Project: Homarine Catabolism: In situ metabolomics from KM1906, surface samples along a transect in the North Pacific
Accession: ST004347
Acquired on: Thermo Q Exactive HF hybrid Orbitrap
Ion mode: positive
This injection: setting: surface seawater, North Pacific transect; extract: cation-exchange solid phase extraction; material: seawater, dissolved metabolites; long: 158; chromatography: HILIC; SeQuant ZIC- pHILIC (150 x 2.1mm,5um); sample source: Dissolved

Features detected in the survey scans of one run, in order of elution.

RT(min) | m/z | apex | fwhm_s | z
11.92 | 129.957 | 1.5e4 | 24 | -
11.92 | 116.082 | 1.4e4 | 27 | -
11.93 | 168.946 | 7.7e4 | 49 | -
11.93 | 203.114 | 3.1e4 | 13 | -
11.93 | 220.925 | 2.0e4 | 70 | -
11.93 | 396.395 | 1.7e4 | 82 | -
11.93 | 491.850 | 1.7e4 | 12 | -
11.95 | 151.097 | 1.8e4 | 21 | -
11.95 | 202.144 | 1.7e4 | 12 | -
11.95 | 480.862 | 1.5e4 | 22 | -
11.95 | 136.062 | 1.4e4 | 19 | -
11.97 | 148.060 | 6.2e4 | 19 | -
11.97 | 380.859 | 2.2e4 | 44 | -
11.97 | 141.074 | 2.1e4 | 17 | -
11.97 | 183.975 | 1.8e4 | 25 | -
11.98 | 118.061 | 7.1e4 | 12 | -
12.01 | 60.058 | 4.4e4 | 10 | -
12.01 | 358.201 | 1.7e4 | 46 | -
12.03 | 176.103 | 2.0e4 | 19 | -
12.04 | 375.887 | 3.0e4 | 43 | -
12.04 | 316.955 | 2.7e4 | 53 | -
12.04 | 300.977 | 2.6e4 | 79 | -
12.04 | 374.853 | 1.8e4 | 51 | -
12.04 | 128.107 | 1.7e4 | 23 | -
12.04 | 141.955 | 1.6e4 | 10 | -
12.04 | 360.324 | 1.6e4 | 41 | -
12.04 | 101.079 | 1.5e4 | 22 | -
12.06 | 298.909 | 1.6e4 | 24 | -
12.09 | 77.039 | 3.0e4 | 32 | -
12.09 | 127.112 | 1.5e4 | 24 | -
12.09 | 72.045 | 1.5e4 | 16 | -
12.11 | 452.881 | 2.1e4 | 62 | -
12.12 | 274.910 | 2.1e4 | 31 | -
12.12 | 113.060 | 1.7e4 | 34 | -
12.12 | 186.944 | 1.7e4 | 48 | -
12.12 | 460.855 | 1.5e4 | 13 | -
12.14 | 219.936 | 1.7e4 | 43 | -
12.14 | 329.280 | 1.6e4 | 24 | -
12.16 | 202.922 | 7.2e4 | 52 | -
12.16 | 204.931 | 1.8e4 | 11 | -
12.16 | 75.094 | 1.8e4 | 95 | -
12.16 | 171.960 | 1.8e4 | 15 | -
12.17 | 322.910 | 5.3e4 | 49 | -
12.17 | 315.921 | 4.2e4 | 87 | -
12.17 | 479.864 | 2.2e4 | 19 | -
12.17 | 124.041 | 1.8e4 | 14 | -
12.17 | 457.880 | 1.6e4 | 31 | -
12.17 | 98.061 | 1.4e4 | 8 | -
12.20 | 60.058 | 4.8e4 | 9 | -
12.20 | 136.950 | 2.8e4 | 52 | -
12.22 | 134.045 | 3.1e4 | 20 | -
12.22 | 321.914 | 1.9e4 | 34 | -
12.22 | 261.952 | 1.4e4 | 6 | -
12.23 | 120.972 | 1.8e4 | 50 | -
12.25 | 203.956 | 4.7e4 | 55 | -
12.26 | 234.918 | 6.5e4 | 50 | -
12.26 | 96.056 | 3.2e4 | 20 | -
12.26 | 274.894 | 2.8e4 | 59 | -
12.26 | 178.009 | 2.0e4 | 17 | -
12.26 | 314.886 | 1.9e4 | 37 | -
12.26 | 73.065 | 1.8e4 | 24 | -
12.28 | 112.062 | 7.5e4 | 21 | -
12.28 | 202.933 | 1.9e4 | 26 | -
12.28 | 115.050 | 1.6e4 | 11 | -
12.28 | 302.882 | 1.6e4 | 9 | -
12.28 | 126.053 | 1.6e4 | 12 | -
12.28 | 98.061 | 1.5e4 | 29 | -
12.28 | 179.010 | 1.4e4 | 11 | -
12.30 | 382.877 | 4.5e4 | 54 | 1
12.30 | 304.900 | 2.1e4 | 50 | -
12.30 | 86.097 | 1.6e4 | 25 | -
12.30 | 142.086 | 1.6e4 | 17 | -
12.33 | 209.022 | 3.1e4 | 9 | -
12.33 | 268.893 | 2.9e4 | 33 | -
12.33 | 152.128 | 1.7e4 | 49 | -
12.34 | 318.896 | 2.5e4 | 16 | -
12.34 | 182.165 | 1.9e4 | 96 | -
12.34 | 369.135 | 1.9e4 | 65 | -
12.34 | 216.160 | 1.6e4 | 83 | -
12.34 | 93.070 | 1.6e4 | 35 | -
12.34 | 175.054 | 1.5e4 | 9 | -
12.34 | 288.290 | 1.5e4 | 17 | -
12.36 | 268.250 | 2.8e4 | 127 | -
12.36 | 545.111 | 2.7e4 | 21 | -
12.36 | 186.149 | 1.6e4 | 30 | -
12.36 | 117.066 | 1.6e4 | 20 | -
12.36 | 144.081 | 1.4e4 | 54 | -
12.37 | 340.348 | 1.8e4 | 88 | -
12.37 | 170.154 | 1.8e4 | 63 | -
12.37 | 455.085 | 1.7e4 | 14 | -
12.37 | 459.095 | 1.6e4 | 7 | -
12.37 | 100.040 | 1.6e4 | 51 | -
12.37 | 227.291 | 1.6e4 | 21 | -
12.39 | 116.053 | 1.6e4 | 39 | -
12.40 | 227.016 | 2.6e4 | 21 | -
12.40 | 96.053 | 1.6e4 | 50 | -
12.42 | 483.110 | 6.8e4 | 18 | -
12.42 | 433.104 | 4.6e4 | 19 | -
12.42 | 629.093 | 1.9e4 | 10 | -
12.42 | 149.117 | 1.8e4 | 10 | -
